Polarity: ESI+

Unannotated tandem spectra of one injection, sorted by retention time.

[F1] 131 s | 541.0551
# strong
156.0124 271.0309
# medium
272.0314 273.0298 283.1519
# weak
87.0445 108.0425 157.0158 175.0271 197.1015 227.0616 269.1400 281.1387 282.1364 283.1087 309.1692 319.1221 339.9954 345.0041 348.0865 355.1060 357.1013 376.4515 388.9659 399.0309 405.1781 457.1789 469.1716

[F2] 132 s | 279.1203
# strong
279.1200
# weak
149.0948 160.9949 179.1423 195.0163 204.0049 204.1031 209.0806 216.0966 219.0192 226.1361 232.9841 236.1679 244.0548 256.9796 261.1149 271.0322 275.0768

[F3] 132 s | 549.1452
# strong
279.1197
# medium
280.1271 281.1302
# weak
216.0327 271.0297 273.1059 277.1078 283.1559 284.9732 294.0170 297.1230 323.1460 338.1048 345.0016 357.0762 362.0071 363.0201 390.0896 397.1429 403.0854 405.1136 407.1057 414.6769 421.1396 457.1174 514.0769 525.2738 547.0704

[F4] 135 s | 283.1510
# strong
283.1535
# medium
170.9772 229.1267 253.1164 260.0683 265.1425
# weak
112.0484 123.0322 133.0255 133.0893 147.0040 153.0160 162.0441 186.0991 190.9875 201.0647 201.1271 220.0678 237.0079 240.0645 241.0367 246.1454 251.1281 258.9939 261.0672 261.9990 268.0789 272.0288

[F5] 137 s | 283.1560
# strong
283.1534
# medium
205.0422 265.1354 266.1127 266.1441 275.0716 281.1371
# weak
85.0298 95.0866 99.0444 101.0406 112.0377 152.1052 162.9964 167.0650 170.9883 171.0783 178.0848 182.1134 187.0342 196.0760 209.1458 214.0042 231.9597 234.9855 247.0989 247.1255 279.0461

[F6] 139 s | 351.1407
# strong
351.1426
# medium
330.0749 349.1703
# weak
98.9765 102.0567 193.0629 213.0569 246.0886 253.1189 258.0010 303.0248 335.1443

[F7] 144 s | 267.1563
# strong
267.1581
# medium
249.1434
# weak
93.0699 99.0019 112.9902 136.0631 173.1360 174.1187 207.0956 209.1170 217.1165 221.0539 224.1412 226.1443 245.0728 250.1118 250.1503

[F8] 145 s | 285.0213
# strong
108.0453 156.0106 283.1496 285.0233
# medium
157.0149
# weak
100.0734 109.0530 116.9835 123.1209 140.0457 164.9984 178.0996 199.0109 200.1149 231.0905 247.0164 247.0827 252.0071 253.0743 253.1304 261.0358 265.1381

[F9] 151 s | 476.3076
# strong
133.0861 459.2827 460.2858 476.3026
# medium
89.0607 139.0148 157.1394 179.0981 189.0939 206.0721 207.1380 213.0407 221.0777 221.1387 222.0764 237.0813 277.1113 281.0521 283.1676 309.1034 316.9783 318.9500 389.6519 398.1299 399.1042 432.8125 441.2115 460.2173

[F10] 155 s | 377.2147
# strong
377.2133
# weak
120.0820 125.1015 159.0292 181.0496 183.1035 192.0190 232.9681 233.0904 241.0811 250.9713 252.0463 268.1533 277.0642 299.1456 305.1104 317.9559 319.1171 325.0815 337.1087 341.1183 350.0587 353.0125 357.1841 367.1402 375.0208 375.0784 375.1478

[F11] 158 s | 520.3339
# strong
89.0588 503.3030 520.3353
# medium
131.0666 177.1138 221.1648 241.1346 249.1172 254.9594 258.1405 273.0436 309.1930 351.0974 354.3268 386.1148 397.2535 403.1148 419.2452 422.1111 424.8538 440.1658 450.6779 473.2019 504.3091
# weak
133.0690 253.0987 283.1761 315.0654

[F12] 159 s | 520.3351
# strong
89.0589 133.0919 151.0421 206.0468 219.1013 223.0905 225.1392 263.1389 280.9562 288.1470 311.0691 347.8258 370.0584 371.1043 400.9834 421.1525 445.0872 485.1293 490.2761 499.7183 503.2966 504.3236 520.3360
# medium
152.0554 317.1189 438.1178 453.0758 492.3530

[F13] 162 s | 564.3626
# strong
547.3282 564.3572
# medium
89.0610 133.0851 225.0976 237.0064 267.1604 291.0405 323.0604 331.1912 433.1142 449.2099 470.9616 505.1418 537.0577 547.3619 548.3430
# weak
209.0608 222.1229 240.0518 255.0106 265.1794 326.0339 349.1110 434.2418 454.1167 475.4334 501.5622

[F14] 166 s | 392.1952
# strong
260.1526
# medium
173.0736 188.0526 242.1391 261.1553
# weak
151.0303 163.0400 181.0500 200.0217 209.0346 211.0583 212.1047 225.0987 227.1307 229.1462 239.1079 249.0997 255.0075 261.1040 296.1129 325.1552 343.1182 344.1276 355.1234 357.1265 373.1744 385.0624 390.1916

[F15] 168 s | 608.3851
# strong
89.0586 591.3523 608.3882
# medium
91.0372 110.0601 177.1106 240.1497 247.0823 259.0195 265.1581 267.1563 268.1638 282.0912 293.0822 293.1448 314.1155 354.0728 370.1451 400.9639 410.0707 467.1248 479.2185 494.7309 508.0682 512.0943 526.1787 581.1271 591.3996

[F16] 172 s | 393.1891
# strong
393.1851
# medium
141.0461 391.2237
# weak
99.0807 133.9832 145.0947 155.0715 189.1113 213.0822 217.9196 231.1276 236.0174 251.0804 264.1354 271.0780 285.0686 289.0873 301.1199 313.0938 318.9334 339.1465 355.0302 357.0809 373.0948 377.2246 381.1714 383.0708 390.2009

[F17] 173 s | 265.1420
# strong
265.1426
# weak
102.9690 119.0474 137.0211 159.0671 164.9729 183.0777 191.0965 209.0843 221.0724 222.1009 227.0567 233.0760 238.0844 241.0914

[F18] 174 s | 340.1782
# strong
340.1785
# medium
316.9358
# weak
154.0665 163.0682 169.0595 179.0189 223.0445 225.0243 226.0950 229.0973 245.1499 257.1432 277.1014 279.0869 304.1986 305.0088 314.1273 317.7290 317.8947 320.1078 320.1443 323.1899 331.0995 338.2000

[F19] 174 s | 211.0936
# strong
211.0920
# weak
83.0756 90.0664 111.0785 123.0824 125.9855 141.0028 146.0266 153.0897 165.0078 167.1073 174.0420 178.0502 190.9827 192.0769 192.1149 198.0677 201.0876 202.0947

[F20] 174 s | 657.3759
# strong
657.3707
# weak
134.0911 169.0933 181.0853 197.0446 223.0584 223.0987 234.0834 301.1460 310.0898 351.2275 385.1453 411.1226 412.9823 415.1842 437.4665 461.1029 462.9462 469.2336 487.0902 499.5909 507.5495 516.0610 574.2143 574.5636 597.1097 600.2457 655.7453

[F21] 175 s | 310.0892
# strong
91.0507 97.0262 103.0547 111.0808 116.9865 126.9694 145.0475 149.0605 167.0685 171.0481 187.0404 200.0376 208.0162 218.0909 219.0208 228.2005 237.0275 238.2462 245.0690 247.0110 251.1262 259.0694 268.0251 291.0735 291.1619 293.0741 293.2113 308.1543

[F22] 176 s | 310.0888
# strong
147.1154 151.0751 151.1100 160.0036 167.0695 177.0089 179.0232 181.0487 182.0564 184.0669 196.0460 202.0588 209.0562 218.0703 221.0046 230.0924 233.1795 238.0254 238.0697 249.1538 252.0327 263.0821 275.0562 283.0666 291.2011 307.1412 308.1547 310.0873

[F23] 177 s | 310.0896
# strong
89.0302 123.0792 127.0746 137.0521 159.0412 163.0735 167.0325 169.0968 170.0874 171.0344 173.0643 214.1127 231.1358 232.0539 247.7531 265.1072 271.0706 280.0840 281.1021 285.0625 289.0422 293.0725 296.1074 308.1524 310.0869
# medium
81.0315 147.9834 291.1825

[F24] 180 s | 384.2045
# strong
384.2028
# weak
87.0386 89.0617 137.0718 144.0733 149.0619 152.1135 158.1064 161.0529 165.0909 184.9476 201.0399 205.1308 207.0558 222.9002 225.1290 227.0423 232.9955 242.0720 255.0496 262.0698 266.0145 269.1392 276.1117 329.1149 331.0581 349.1281 351.0236

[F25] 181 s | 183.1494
# strong
156.1389 183.1505
# medium
85.0658 159.9702 172.0723
# weak
81.0730 99.0424 106.9445 129.0506 147.0790 154.1325 155.0238 157.1409 161.0842 161.9623 162.1054 165.0121 165.1237 167.0280 169.0567 173.0150 179.9857 180.0373

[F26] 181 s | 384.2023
# strong
384.2028
# weak
89.0582 133.0774 139.1138 149.0906 153.0945 178.0681 190.0494 191.1060 224.0905 232.1240 233.0748 233.0947 252.0085 262.1487 269.1170 303.1229 309.0768 339.1185 342.1201 345.1372 353.1357 360.1460 363.0662 373.0763 381.7014 382.1981 382.2297

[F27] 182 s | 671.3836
# strong
671.3865
# medium
382.2024 429.1887 668.4344
# weak
133.0605 158.0811 179.1414 199.9777 241.0826 253.0503 259.1487 270.0281 271.0894 281.0871 341.1502 372.3607 382.9768 384.1805 431.1562 449.1474 457.5333 544.9976 567.1235 569.0682 571.0751 622.0424 636.2645 658.3118

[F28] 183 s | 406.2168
# strong
406.2153
# weak
120.0532 127.1470 133.0896 144.0030 148.0821 149.0942 154.0204 159.0049 177.1093 191.0594 194.0832 236.0790 244.0871 246.9248 257.1264 259.0598 297.0805 310.0843 314.2179 327.1497 365.0155 371.1854 375.0700 387.2484 395.2336 403.6946 404.2083

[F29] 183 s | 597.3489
# strong
597.3501
# medium
381.1969 595.2142
# weak
90.0643 153.0209 160.9932 167.0695 185.0195 201.0572 209.0420 215.1157 283.1357 297.1698 299.1125 323.0797 336.9500 353.1152 353.2017 387.6820 387.7181 393.1910 398.1092 430.1400 439.1595 563.1180 571.0819 594.3403 595.3434

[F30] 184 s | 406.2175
# strong
406.2162
# weak
87.0434 107.0467 111.0465 149.0121 188.1116 199.1277 228.9111 230.0134 237.0317 242.1048 258.0775 290.0426 305.0664 307.0593 310.1154 319.1441 327.1237 335.2836 343.1134 361.1519 378.0026 381.6964 386.1234 396.2206 403.2096 403.8711 404.2022

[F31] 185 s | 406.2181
# strong
406.2168
# weak
89.0689 124.0822 143.0047 163.0902 176.0820 181.0886 188.1004 206.0918 227.0500 230.0364 233.0683 254.1487 258.0825 261.0893 269.0996 276.8661 281.0732 297.1667 306.2040 313.1268 318.0548 337.1974 343.0961 347.1703 378.0162 389.1378 404.1507

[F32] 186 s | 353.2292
# strong
351.1735 353.2328
# medium
167.0831 191.0393 194.1006 210.0612 260.0690 295.1910 335.2183
# weak
178.0947 179.1441 199.0649 202.9697 204.0901 215.0859 229.0567 233.9476 249.1461 267.1436 280.0801 313.0468 331.2724 333.1963 334.1405 335.1870 336.2148 337.2320 349.0933

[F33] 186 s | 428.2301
# strong
428.2321
# medium
144.0771
# weak
102.0235 104.1065 137.1349 161.0970 166.0886 171.0338 176.1033 185.0876 188.1050 205.0890 209.0627 229.0705 259.0880 283.1766 303.0236 329.2129 342.0663 348.0684 349.0907 366.1492 367.1446 384.1702 403.4530 403.6925 404.2101 425.7254

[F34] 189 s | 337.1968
# strong
337.2006
# medium
267.0872
# weak
137.0478 161.0174 191.0593 197.0133 203.0549 212.1574 222.1234 224.0909 225.1071 230.9539 234.1869 235.0845 247.0868 256.1627 260.0900 261.0578 280.9450 281.0979 313.0577 319.0284 319.1852 327.1539 330.1489 335.1857

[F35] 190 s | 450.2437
# strong
450.2440
# weak
130.0863 133.0804 153.0525 156.9574 163.0235 173.1239 181.0475 185.0928 215.0464 225.0414 233.1352 261.1108 271.0992 272.1545 298.1674 306.1515 327.0831 330.9786 339.1161 343.1909 366.0066 373.1038 399.1596 404.1469 419.1578 433.2535 439.2594

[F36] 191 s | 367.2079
# strong
367.2111
# medium
251.1247 309.1671 349.2042 365.1942
# weak
93.0752 111.0388 121.0742 153.0916 165.0835 167.0220 167.0713 183.0273 192.0757 193.0872 205.0415 207.9520 213.0602 221.0712 233.0334 261.0687 265.1416 272.0876 288.1011 288.1718 317.2042 335.0459 350.6704

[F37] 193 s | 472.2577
# strong
472.2569
# weak
89.0594 133.0847 148.0613 177.1133 184.1708 185.9494 189.0421 201.0471 225.0066 227.1061 232.1309 254.1536 255.0418 280.1053 306.1470 333.1606 341.1290 370.0426 373.2349 421.2461 431.1379 433.1325 451.2670 461.2643 469.2841 469.7420 470.1947

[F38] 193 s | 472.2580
# strong
472.2573
# medium
232.1325 469.7473
# weak
139.0806 144.0783 200.0837 210.1234 218.0504 221.1441 243.0150 261.0439 263.1406 264.0771 278.0281 289.9985 305.1528 316.1024 358.1140 387.1156 403.1949 410.4945 413.1440 425.1269 429.0153 440.1395 469.2353 469.2744 470.2770

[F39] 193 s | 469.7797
# strong
102.0676 123.1189 126.1006 133.0855 165.9952 187.0830 226.0150 251.1218 295.0358 296.0603 331.1708 337.0544 341.0567 347.1522 351.1408 391.1785 391.2467 392.1653 396.0117 396.9877 405.0408 421.1299 441.1394 449.2523 450.2768 451.2130 467.2575 468.2358

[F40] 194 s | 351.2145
# strong
351.2196
# medium
235.0933 279.1325 293.1709 333.2037 349.1882
# weak
119.0854 145.0666 159.1237 167.9998 173.0146 185.0690 192.0437 200.0234 202.1022 208.1398 221.0742 231.1509 243.0708 246.8191 252.1309 264.0734 287.0326 288.1335 307.0644 307.1504 334.9359 349.1024

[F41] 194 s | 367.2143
# strong
251.1238 349.1992 365.1963
# medium
121.9954 145.1022 147.1123 150.0885 167.0656 169.0796 175.0902 191.0380 204.9871 213.1016 230.1121 232.9605 245.0703 249.0751 252.1149 269.1873 291.0950 293.1415 306.1308 307.1531 309.1639 319.0680 321.9533 338.0391 346.1133

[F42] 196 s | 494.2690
# strong
494.2711
# medium
491.2556
# weak
89.0570 101.0194 133.0851 155.0684 158.9966 161.0996 177.1125 188.1047 207.0521 230.1614 244.2019 254.1414 276.0107 276.1678 323.0305 324.1059 388.1986 411.2140 445.0154 454.9301 467.0331 469.8361 472.0704 483.2921 491.7540 492.2417

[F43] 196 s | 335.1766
# strong
335.1793
# medium
147.1155 333.1649
# weak
121.0407 127.1101 136.9458 144.0334 145.0197 179.0667 183.0199 190.9443 191.0580 205.0139 211.0299 233.0661 240.1110 252.0836 263.0930 267.1581 277.1015 281.1029 283.1324 305.0932 313.9984 316.0190 330.8914 333.0489 333.1241

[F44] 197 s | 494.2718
# strong
494.2661
# medium
491.2639
# weak
133.0804 169.0392 177.1108 197.0747 232.1348 241.0754 251.1656 254.1359 304.6854 309.1274 318.1658 321.1098 356.0656 371.1878 409.1966 410.1318 416.1152 439.1483 439.2285 448.9837 473.0013 475.2673 476.2658 478.3264 491.7574 491.7863

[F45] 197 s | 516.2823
# strong
516.2794
# weak
89.0589 117.0877 141.0513 149.0075 197.0493 217.0780 232.1270 233.0764 242.9942 261.0650 271.1377 275.0674 276.1627 298.1738 341.1207 356.1785 431.7711 461.2740 466.0897 492.5931 494.1478 503.9330 513.2837 513.7509 513.7839 514.2691 514.3022

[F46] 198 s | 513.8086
# strong
117.0844 133.0865 144.0496 169.0506 188.1061 191.1215 194.9579 221.1427 232.1357 247.9178 276.1584 288.0310 291.1156 321.0762 377.9888 379.0629 381.1060 385.1294 396.0371 396.7295 432.1605 438.1290 439.1014 475.2597 509.9156 511.1839 511.2565 511.7447

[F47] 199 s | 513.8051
# strong
89.0608 131.0789 133.0827 166.0858 177.1093 187.0876 219.0867 249.1130 249.1444 289.0247 298.0631 317.0743 334.0463 342.9868 365.1500 420.1728 443.1988 451.7591 456.2671 469.6634 478.2160 483.2744 496.0711 505.7902 507.9323 508.2661 511.2139 513.8019

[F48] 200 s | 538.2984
# strong
538.3016
# weak
133.0874 177.0181 177.1158 179.0289 180.0648 188.1114 210.1185 221.1376 261.9291 265.0893 350.0844 356.0990 365.0593 370.8044 402.1253 409.1263 419.2468 425.0727 456.1404 481.7099 493.0974 535.3057 535.8062 536.1996 536.2482 536.2936 536.7413

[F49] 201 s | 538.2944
# strong
538.2949
# medium
535.8239
# weak
133.0855 166.0899 167.0674 177.1123 180.0807 188.1045 210.1159 234.0733 236.1017 263.1303 277.1780 306.0293 309.0453 330.1601 366.1932 377.1673 383.1731 423.1874 429.1436 450.2395 476.2463 492.8957 503.3193 527.2545 535.1801 535.2955

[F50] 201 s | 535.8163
# strong
95.0463 133.0862 150.0630 156.0644 160.9921 166.0934 180.9796 194.0889 197.0741 210.1192 227.1252 248.0952 316.0645 333.1600 347.1625 382.4483 391.1696 397.1324 399.0129 403.2112 413.4848 457.9168 460.2422 470.2436 493.1385 521.2914 523.6219 533.2649

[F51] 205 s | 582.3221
# strong
582.3252
# medium
143.1121 184.0712 246.1174 383.0695 401.2169 561.9421 579.3200
# weak
133.0823 149.0697 153.0587 167.0683 181.0549 199.0642 209.0752 209.9129 226.1228 232.8359 274.0571 341.1572 356.2939 438.0009 491.0956 503.1524 510.2674 579.7986 579.8320 580.2781
